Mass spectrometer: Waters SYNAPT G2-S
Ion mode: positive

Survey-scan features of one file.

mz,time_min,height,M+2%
681.604,13.80,4.2e2,-
745.563,13.80,4.1e2,-
247.165,13.80,3.9e2,-
490.225,13.80,3.8e2,-
705.563,13.80,3.8e2,-
949.787,13.80,3.2e2,-
158.090,13.80,3.1e2,-
523.354,13.80,3.0e2,-
322.182,13.83,3.8e2,-
174.144,13.83,3.5e2,-
402.367,13.83,3.0e2,-
752.101,13.83,2.9e2,-
661.486,13.86,3.4e2,-
735.540,13.86,3.0e2,-
721.526,13.86,2.8e2,-
141.107,13.86,2.4e2,-
133.080,13.86,2.2e2,-
147.074,13.92,4.5e2,-
722.586,13.92,4.1e2,-
93.038,13.92,3.8e2,-
481.322,13.92,3.4e2,-
154.128,13.95,3.9e2,-
391.289,13.95,3.5e2,-
285.093,13.99,4.2e2,-
214.104,13.99,3.9e2,-
367.267,13.99,3.6e2,-
141.004,13.99,2.6e2,-
192.143,13.99,2.4e2,-
313.275,14.02,3.6e2,-
127.080,14.02,3.4e2,-
166.113,14.02,3.4e2,-
975.813,14.02,3.2e2,-
137.086,14.05,4.7e2,-
707.530,14.05,4.4e2,-
380.231,14.05,4.4e2,-
259.165,14.05,4.0e2,-
675.547,14.05,3.8e2,-
752.604,14.05,3.5e2,-
818.392,14.05,3.2e2,-
341.200,14.05,3.1e2,-
579.555,14.05,3.1e2,-
311.295,14.05,3.0e2,-
185.077,14.05,3.0e2,-
597.104,14.08,4.4e2,-
365.210,14.08,4.2e2,-
327.202,14.08,3.9e2,-
182.135,14.08,3.7e2,-
199.145,14.14,3.4e2,-
205.119,14.17,4.6e2,-
326.217,14.17,3.9e2,-
658.500,14.17,3.5e2,-
355.289,14.17,3.1e2,-
127.100,14.17,2.6e2,-
435.212,14.17,2.4e2,-
235.168,14.21,4.6e2,-
241.117,14.21,4.0e2,-
139.117,14.21,4.0e2,-
176.103,14.21,3.2e2,-
123.049,14.21,2.9e2,-
490.224,14.21,2.8e2,-
824.355,14.21,2.8e2,-
702.518,14.21,2.4e2,-
217.103,14.24,4.6e2,-
121.057,14.24,4.5e2,-
552.524,14.24,4.1e2,-
483.380,14.24,3.6e2,-
847.687,14.24,3.3e2,-
663.465,14.24,3.1e2,-
205.104,14.24,2.9e2,-
731.546,14.27,4.6e2,-
735.565,14.27,4.0e2,-
469.340,14.27,3.9e2,-
523.487,14.27,3.9e2,-
96.049,14.27,2.9e2,-
427.315,14.27,2.8e2,-
780.628,14.27,2.7e2,-
351.102,14.30,4.1e2,-
176.113,14.30,4.0e2,-
698.609,14.30,3.9e2,-
1021.259,14.30,3.8e2,-
841.330,14.30,3.5e2,-
785.307,14.30,3.2e2,-
659.504,14.30,3.2e2,-
105.026,14.30,3.0e2,-
250.177,14.30,2.9e2,-
162.086,14.30,2.7e2,-
763.568,14.30,2.4e2,-
281.050,14.30,2.1e2,-
689.500,14.35,4.3e2,-
526.405,14.35,3.6e2,-
623.400,14.35,3.3e2,-
759.585,14.35,3.2e2,-
677.527,14.35,3.1e2,-
232.153,14.35,3.0e2,-
749.586,14.35,2.6e2,-
905.760,14.38,4.6e2,-
232.808,14.38,4.5e2,-
678.505,14.38,4.4e2,-
68.042,14.38,4.3e2,-
745.568,14.38,4.2e2,-
